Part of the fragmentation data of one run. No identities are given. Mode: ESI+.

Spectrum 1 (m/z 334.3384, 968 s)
strong (>30%): 316.1748 213.2150 214.1909 120.0932 119.0854
medium (5-30%): 212.2693 121.1214 317.0500 215.1490 216.1561 292.9053 274.9839 276.0968
weak (<5%): 288.2502 298.2229 306.2766 250.1274 234.1328

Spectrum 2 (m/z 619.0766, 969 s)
strong (>30%): 601.2657 559.0816 573.5906 600.5789
medium (5-30%): 305.8930 307.0419 560.7460 563.3698 400.4227 299.0870 361.3183 575.7420 602.2966 397.3985 447.3680 155.0902 583.2905 591.1036 500.7643 588.2927 599.1531 501.4653

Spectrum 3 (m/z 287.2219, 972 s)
strong (>30%): 177.0280 269.1779
medium (5-30%): 245.2845 231.2007 243.1507 229.2084 259.2995 185.1021
weak (<5%): 227.1759 241.2074

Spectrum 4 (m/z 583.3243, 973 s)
strong (>30%): 527.1909 155.0103 297.1248
medium (5-30%): 341.3052 471.1282 213.0298 353.1869 528.1955 526.1826 395.0860 98.9844 241.0629 323.0171 385.2979 145.1598 374.2983 229.7842 301.8177 289.1658 326.2033
weak (<5%): 497.3274 317.1529

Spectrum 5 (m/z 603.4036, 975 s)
strong (>30%): 603.4075
medium (5-30%): 585.1982 545.3006 594.6729 543.1475 319.3563 558.9803 575.5456
weak (<5%): 518.5095 529.2472 265.2611 251.2883 434.4066 477.3613 498.1209 446.4397 568.2584 576.1481 347.3254 177.2231 245.2622 263.2760

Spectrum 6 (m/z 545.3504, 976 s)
strong (>30%): 527.3762 528.5693
medium (5-30%): 487.0359 469.2934 535.7310 427.4198 485.8498 513.2557 501.2909 482.9091 520.6584 483.8560 441.2126 446.0621 415.3084 485.0258 473.2034 487.7119 510.4307 490.0694 509.2870 493.7300

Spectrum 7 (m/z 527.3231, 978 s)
strong (>30%): 510.3153 454.1444 398.1561 191.0771
medium (5-30%): 509.4204

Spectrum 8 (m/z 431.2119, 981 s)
strong (>30%): 431.2110
medium (5-30%): 98.9843 225.0438 208.9530
weak (<5%): 117.0700 225.0675 210.9501 161.0726 95.0258 337.1924 320.9192 281.1305 91.0543

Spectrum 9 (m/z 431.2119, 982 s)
strong (>30%): 320.8667 224.9748 318.8838
medium (5-30%): 337.1411 413.1351 375.1784 208.8773 311.2798 160.9964 210.8778 281.1613
weak (<5%): 385.1684 327.1226

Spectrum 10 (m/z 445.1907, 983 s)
strong (>30%): 389.1040 335.1321 271.1170
medium (5-30%): 241.1292 333.0921 215.1259 279.1386 353.2103 427.1172
weak (<5%): 159.0686 243.1482

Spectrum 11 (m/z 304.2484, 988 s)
strong (>30%): 287.2940 215.1085 262.8783 258.2572 243.9445 113.1032
medium (5-30%): 150.1868 248.1380 302.1229 260.2037 288.2245 281.2161 192.1946 173.2246 122.1254 113.9920 205.0472 213.1566 119.0871 151.0938 227.9659 245.1460

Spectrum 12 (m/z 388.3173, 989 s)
strong (>30%): 223.0514 269.2469 333.0642
medium (5-30%): 359.2346 297.1237 279.1149 133.0861 332.1366 255.2328 241.0632 111.0213 239.1528 101.9657 197.0040
weak (<5%): 108.0940

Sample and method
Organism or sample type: Homo sapiens
MS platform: LTQ Orbitrap Velos
Study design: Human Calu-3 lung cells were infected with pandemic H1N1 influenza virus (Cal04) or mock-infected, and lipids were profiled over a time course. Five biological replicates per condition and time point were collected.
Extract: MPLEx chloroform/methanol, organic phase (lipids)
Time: 48 h
Material: cultured lung cells, lipid extract
Method: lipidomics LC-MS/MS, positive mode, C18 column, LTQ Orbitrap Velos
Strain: Calu-3
Treatment: mock infection
Project: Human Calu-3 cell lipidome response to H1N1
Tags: omics, lipidomics, H7N9
Accession: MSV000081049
